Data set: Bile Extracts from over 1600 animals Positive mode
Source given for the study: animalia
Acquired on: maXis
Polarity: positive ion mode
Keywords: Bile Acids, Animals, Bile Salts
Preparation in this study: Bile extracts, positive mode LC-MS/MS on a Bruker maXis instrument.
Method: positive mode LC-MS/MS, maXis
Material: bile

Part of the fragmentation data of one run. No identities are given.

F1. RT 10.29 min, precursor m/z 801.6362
146.986[833] 184.076[999] 341.208[200] 433.290[395] 434.293[184] 597.484[206] 619.466[879] 620.473[250] 743.461[297] 801.634[797]

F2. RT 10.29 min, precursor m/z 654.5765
613.406[53] 654.580[999]

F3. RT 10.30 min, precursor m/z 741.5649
164.011[43] 184.027[40] 184.042[64] 184.076[999] 459.314[71] 460.315[38] 461.288[92] 575.505[74] 617.498[59] 741.562[409]

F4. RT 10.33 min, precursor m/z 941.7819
146.989[155] 365.269[337] 619.469[174] 743.467[170] 802.554[241] 803.534[187] 811.631[155] 875.708[165] 939.767[198] 941.780[999]

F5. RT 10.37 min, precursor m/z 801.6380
146.987[381] 184.076[471] 341.208[223] 387.249[205] 433.289[366] 434.292[115] 619.474[347] 620.470[108] 743.463[177] 801.637[999]

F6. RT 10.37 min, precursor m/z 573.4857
277.211[77] 278.226[56] 319.265[127] 320.264[71] 570.492[52] 573.480[999]

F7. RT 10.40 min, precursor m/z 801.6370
146.986[262] 184.075[376] 341.205[205] 387.252[168] 433.290[489] 434.291[123] 619.468[294] 620.477[91] 743.464[164] 801.637[999]

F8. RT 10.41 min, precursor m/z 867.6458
146.985[424] 184.079[191] 617.436[179] 619.472[496] 743.458[406] 802.472[226] 802.540[728] 803.509[228] 803.548[290] 867.647[999]

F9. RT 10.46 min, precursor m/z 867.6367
146.986[602] 597.489[121] 619.467[459] 743.459[341] 800.511[178] 801.646[170] 802.540[532] 803.521[201] 803.560[129] 867.637[999]

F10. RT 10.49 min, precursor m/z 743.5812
184.076[999] 185.081[139] 195.099[133] 487.339[104] 489.354[87] 678.552[84] 678.610[305] 679.598[106] 741.557[370] 743.579[694]

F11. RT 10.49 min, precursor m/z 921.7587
226.955[114] 317.202[283] 637.475[121] 639.477[127] 669.478[138] 793.476[181] 852.524[170] 853.520[131] 919.665[109] 921.751[999]

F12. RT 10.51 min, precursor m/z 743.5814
184.078[998] 195.104[208] 459.287[83] 461.308[111] 487.333[90] 489.321[104] 605.516[96] 678.593[242] 741.549[126] 743.581[999]

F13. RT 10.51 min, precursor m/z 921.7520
146.984[122] 317.213[410] 319.230[112] 638.451[141] 641.503[150] 669.494[155] 852.558[145] 853.538[109] 919.734[160] 921.756[999]

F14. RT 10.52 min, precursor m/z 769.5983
146.982[197] 184.077[888] 185.080[103] 195.099[167] 226.957[299] 487.345[192] 515.354[108] 704.618[103] 767.566[125] 769.599[999]

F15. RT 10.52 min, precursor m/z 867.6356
146.985[389] 619.458[548] 620.476[389] 743.465[432] 801.650[219] 802.476[236] 802.539[886] 802.629[184] 803.539[260] 867.631[999]

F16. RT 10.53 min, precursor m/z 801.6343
146.986[160] 184.075[176] 341.206[216] 387.249[141] 433.291[400] 434.292[113] 619.466[156] 620.471[87] 743.459[87] 801.634[999]

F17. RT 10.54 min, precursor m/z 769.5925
184.075[563] 195.104[127] 487.331[138] 515.365[226] 516.371[85] 631.531[98] 632.510[128] 643.562[74] 767.522[82] 769.590[999]

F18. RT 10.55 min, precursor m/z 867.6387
146.986[369] 619.468[348] 743.463[278] 744.473[145] 800.520[129] 801.634[191] 802.474[215] 802.528[529] 803.540[185] 867.633[999]

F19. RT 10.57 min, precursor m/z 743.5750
184.076[818] 195.100[286] 196.100[66] 467.363[54] 487.336[116] 489.342[107] 515.348[52] 549.491[111] 571.460[68] 743.578[999]

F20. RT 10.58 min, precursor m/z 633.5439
163.154[38] 226.952[70] 437.191[46] 633.537[999]

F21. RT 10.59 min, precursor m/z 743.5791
109.108[82] 184.077[393] 195.105[288] 461.308[58] 467.356[55] 487.338[80] 489.352[173] 549.483[61] 571.475[54] 743.583[999]

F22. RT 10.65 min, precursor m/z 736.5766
146.987[95] 147.112[55] 161.131[80] 184.076[61] 369.341[56] 555.446[67] 668.501[106] 668.593[999] 669.601[413] 670.598[128]

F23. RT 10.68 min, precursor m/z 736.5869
146.982[178] 175.141[97] 184.073[139] 369.346[98] 555.438[147] 668.466[101] 668.597[999] 669.605[514] 670.580[150] 680.433[116]

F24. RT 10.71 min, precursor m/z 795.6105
146.987[621] 184.077[932] 369.353[260] 515.382[168] 521.460[155] 543.411[163] 544.436[151] 726.499[273] 727.514[200] 795.614[999]

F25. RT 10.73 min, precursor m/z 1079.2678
226.952[105] 802.524[33] 803.547[40] 1077.266[954] 1079.268[999]

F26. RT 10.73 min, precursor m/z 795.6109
146.982[404] 184.078[999] 195.103[136] 369.349[337] 513.358[148] 543.421[147] 667.437[280] 668.447[148] 726.509[343] 795.611[596]

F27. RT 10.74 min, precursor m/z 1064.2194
158.967[40] 226.956[57] 593.429[31] 726.426[31] 726.500[77] 777.505[40] 795.613[31] 802.528[29] 927.638[31] 1064.220[999]

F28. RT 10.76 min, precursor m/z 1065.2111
158.954[42] 226.953[121] 726.472[109] 727.510[42] 743.446[39] 776.507[47] 803.547[41] 1062.987[41] 1063.210[999] 1065.208[971]

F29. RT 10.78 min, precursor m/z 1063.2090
226.950[102] 419.013[43] 726.480[120] 727.499[54] 750.508[47] 776.505[83] 802.531[42] 928.722[49] 928.768[44] 1063.217[999]

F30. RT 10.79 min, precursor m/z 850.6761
146.985[109] 184.071[94] 226.946[84] 669.481[284] 670.481[88] 789.487[48] 793.470[91] 794.440[56] 794.478[63] 850.674[999]
